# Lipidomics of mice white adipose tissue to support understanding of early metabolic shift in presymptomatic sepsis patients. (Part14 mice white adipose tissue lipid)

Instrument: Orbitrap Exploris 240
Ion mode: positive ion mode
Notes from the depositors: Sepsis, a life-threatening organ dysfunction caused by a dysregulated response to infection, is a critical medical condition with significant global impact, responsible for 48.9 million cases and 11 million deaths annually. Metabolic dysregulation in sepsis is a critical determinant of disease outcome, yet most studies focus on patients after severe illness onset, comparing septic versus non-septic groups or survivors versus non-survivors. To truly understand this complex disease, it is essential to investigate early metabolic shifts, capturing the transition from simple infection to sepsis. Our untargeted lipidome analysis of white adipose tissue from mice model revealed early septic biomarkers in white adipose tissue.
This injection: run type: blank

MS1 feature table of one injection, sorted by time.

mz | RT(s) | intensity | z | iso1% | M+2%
376.342 | 189 | 4.8e5 | - | - | -
453.254 | 189 | 4.7e5 | 1 | 34 | -
785.549 | 189 | 4.5e5 | 1 | 40 | -
961.181 | 189 | 4.2e5 | 2 | 88 | -
869.563 | 189 | 3.6e5 | 1 | 51 | -
825.535 | 189 | 3.5e5 | 1 | 46 | -
460.258 | 189 | 3.5e5 | - | - | -
459.240 | 189 | 3.3e5 | - | - | -
370.368 | 189 | 3.2e5 | - | - | -
744.585 | 189 | 3.0e5 | - | - | -
805.568 | 189 | 2.7e5 | - | - | -
984.211 | 189 | 2.6e5 | 2 | 97 | -
1120.869 | 189 | 2.5e5 | - | - | -
1149.855 | 189 | 2.5e5 | - | - | -
765.605 | 189 | 2.4e5 | 1 | 62 | -
890.466 | 189 | 2.3e5 | - | - | -
806.512 | 189 | 2.0e5 | - | - | -
267.268 | 189 | 2.0e5 | - | - | -
768.540 | 189 | 1.9e5 | - | - | -
745.490 | 189 | 1.7e5 | - | - | -
838.518 | 189 | 1.5e5 | 1 | 82 | -
781.581 | 189 | 1.3e5 | - | - | -
553.408 | 189 | 1.3e5 | - | - | -
854.488 | 189 | 6.4e5 | 1 | 45 | -
840.158 | 189 | 4.8e5 | 1 | 84 | 64
707.600 | 189 | 3.0e5 | - | - | -
777.233 | 189 | 2.0e5 | - | - | -
461.241 | 189 | 1.9e5 | - | - | -
402.339 | 189 | 1.6e5 | - | - | -
593.443 | 189 | 1.5e5 | - | - | -
792.513 | 190 | 4.5e5 | - | - | -
429.279 | 190 | 3.1e5 | - | - | -
331.248 | 190 | 3.0e5 | - | - | -
725.610 | 190 | 2.4e5 | 1 | 53 | -
931.534 | 190 | 2.4e5 | 1 | 49 | -
654.332 | 190 | 2.3e5 | - | - | -
543.192 | 190 | 2.0e5 | - | - | -
875.520 | 190 | 1.8e5 | 1 | 87 | -
518.369 | 190 | 1.7e5 | - | - | -
511.257 | 191 | 8.2e5 | - | - | -
236.168 | 191 | 2.9e5 | - | - | -
357.049 | 191 | 2.7e5 | - | - | -
706.172 | 191 | 2.6e5 | - | - | -
876.471 | 191 | 2.5e5 | 1 | 46 | -
373.081 | 191 | 2.3e5 | - | - | -
848.516 | 191 | 2.1e5 | - | - | -
610.489 | 191 | 1.8e5 | - | - | -
828.494 | 191 | 1.6e5 | - | - | -
770.669 | 191 | 1.8e6 | 1 | 43 | 13
784.686 | 191 | 5.5e5 | 1 | 54 | -
336.326 | 191 | 3.8e5 | - | - | -
718.172 | 191 | 2.6e5 | - | - | -
458.233 | 191 | 2.3e5 | - | - | -
1006.719 | 191 | 1.6e5 | 1 | 71 | -
710.395 | 191 | 1.3e5 | - | - | -
798.700 | 192 | 1.9e6 | 1 | 51 | -
642.175 | 192 | 1.2e6 | 1 | 59 | 38
597.116 | 192 | 7.7e5 | 1 | 57 | 49
797.703 | 192 | 4.0e5 | - | - | -
656.190 | 192 | 3.3e5 | 1 | 65 | -
571.429 | 192 | 2.0e5 | - | - | -
804.489 | 192 | 2.0e5 | - | - | -
542.185 | 192 | 1.8e5 | - | - | -
396.332 | 192 | 1.8e5 | - | - | -
579.243 | 192 | 1.7e5 | - | - | -
610.183 | 192 | 1.4e5 | - | - | -
936.568 | 192 | 1.3e5 | - | - | -
635.072 | 192 | 1.3e5 | - | - | -
580.105 | 193 | 2.8e5 | - | - | -
556.442 | 193 | 2.8e5 | - | - | -
543.341 | 193 | 2.1e5 | - | - | -
394.353 | 193 | 1.5e5 | - | - | -
564.251 | 193 | 1.1e6 | 1 | 58 | 25
579.105 | 193 | 4.3e5 | - | - | -
468.389 | 193 | 3.1e5 | - | - | -
462.147 | 193 | 2.1e5 | - | - | -
527.160 | 193 | 2.1e5 | - | - | -
426.342 | 193 | 2.0e5 | - | - | -
585.442 | 193 | 1.7e5 | - | - | -
408.368 | 193 | 1.6e5 | - | - | -
658.511 | 193 | 1.5e5 | - | - | -
226.159 | 193 | 1.4e5 | - | - | -
672.411 | 193 | 1.4e5 | - | - | -
820.499 | 193 | 1.3e5 | - | - | -
203.086 | 194 | 8.3e5 | - | - | -
635.128 | 194 | 7.8e5 | 1 | 65 | 49
359.029 | 194 | 6.5e5 | - | - | -
543.133 | 194 | 4.5e5 | - | - | -
652.103 | 194 | 3.7e5 | - | - | -
536.220 | 194 | 3.4e5 | - | - | -
544.135 | 194 | 3.1e5 | - | - | -
528.410 | 194 | 2.7e5 | - | - | -
549.416 | 194 | 2.2e5 | - | - | -
283.175 | 194 | 2.1e5 | - | - | -
484.384 | 194 | 2.0e5 | - | - | -
600.468 | 194 | 1.7e5 | - | - | -
227.450 | 194 | 1.7e5 | - | - | -
684.203 | 194 | 1.5e5 | - | - | -
753.064 | 194 | 1.3e5 | - | - | -
335.279 | 194 | 1.3e5 | - | - | -
